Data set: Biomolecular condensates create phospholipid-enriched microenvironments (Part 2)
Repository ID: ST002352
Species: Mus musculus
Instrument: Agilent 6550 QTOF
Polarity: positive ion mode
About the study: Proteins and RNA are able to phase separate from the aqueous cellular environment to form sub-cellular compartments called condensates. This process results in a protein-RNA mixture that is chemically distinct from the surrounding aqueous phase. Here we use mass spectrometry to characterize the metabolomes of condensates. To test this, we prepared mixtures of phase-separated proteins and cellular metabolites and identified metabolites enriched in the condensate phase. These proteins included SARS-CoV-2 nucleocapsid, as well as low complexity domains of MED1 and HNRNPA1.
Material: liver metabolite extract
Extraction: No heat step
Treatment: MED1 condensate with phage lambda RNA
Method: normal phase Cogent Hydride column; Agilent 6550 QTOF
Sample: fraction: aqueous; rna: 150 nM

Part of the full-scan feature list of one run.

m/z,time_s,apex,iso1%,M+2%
317.1,1273,5.3e4,-,-
309.1,1283,8.3e4,-,-
351.2,1329,1.8e6,15,3
59.1,1339,3.0e5,-,-
315.0,1377,4.8e4,-,-
513.9,1384,3.8e4,-,-
307.1,1385,5.0e6,-,-
318.9,1385,3.7e4,-,-
314.0,1391,2.5e5,-,-
328.0,1409,7.2e4,-,-
365.2,1415,5.1e5,-,-
350.2,1415,5.9e4,-,-
321.1,1420,3.4e4,-,-
236.0,1423,5.1e4,-,-
366.2,1424,8.8e4,17,-
313.0,1424,6.1e4,-,-
174.1,1436,4.6e4,-,-
235.1,1437,2.9e5,11,-
307.1,1444,8.3e6,-,-
292.1,1444,1.0e6,-,-
358.0,1450,4.8e4,-,-
308.1,1451,9.6e5,-,-
309.1,1456,1.7e5,-,-
329.1,1463,2.5e5,-,-
294.1,1470,8.9e5,-,-
294.1,1473,9.4e5,-,-
235.1,1491,2.1e5,-,-
293.1,1518,1.1e7,11,2
317.1,1547,4.2e4,-,-
314.1,1550,8.4e4,-,-
329.1,1551,4.2e5,-,-
330.1,1556,5.5e4,-,-
317.1,1558,4.8e4,-,-
315.1,1566,2.2e6,-,-
316.1,1569,2.4e5,20,-
317.1,1578,4.4e4,-,-
171.1,1589,6.7e4,-,-
170.1,1595,2.1e6,9,1
111.1,1595,1.1e5,7,-
198.2,1595,4.8e4,13,-
208.1,1596,2.7e5,4,8
184.1,1596,7.3e4,13,-
147.1,1596,5.5e4,-,-
156.0,1596,5.1e4,12,-
104.1,1597,2.4e6,5,-
136.9,1597,5.9e5,3,16
234.9,1597,3.9e5,25,22
332.9,1597,3.8e5,6,-
134.1,1597,2.9e5,-,-
39.0,1597,2.0e5,-,-
369.0,1597,1.5e5,12,16
334.9,1597,1.2e5,-,-
528.8,1597,1.0e5,-,-
626.8,1597,9.0e4,-,-
407.0,1597,8.2e4,11,24
430.9,1597,7.0e4,-,-
178.1,1597,6.7e4,17,-
155.1,1597,6.3e4,10,13
265.1,1597,4.6e4,21,-
444.9,1597,4.5e4,13,-
102.1,1597,4.1e4,-,-
482.9,1597,3.5e4,-,-
115.1,1598,6.2e4,12,-
155.1,1598,4.1e4,15,19
148.1,1599,7.4e4,-,-
157.2,1599,7.2e4,12,-
176.1,1599,3.8e4,11,-
184.1,1601,4.1e4,13,-
176.1,1603,4.1e4,14,-
117.1,1604,5.8e4,-,-
59.1,1605,2.9e5,3,-
365.2,1606,2.5e5,15,3
351.2,1607,4.5e5,17,3
661.1,1607,7.0e4,-,-
330.1,1608,1.0e5,-,-
331.1,1609,1.9e6,11,8
345.1,1609,5.1e5,13,9
645.1,1617,4.1e4,-,-
330.1,1627,5.9e4,-,-
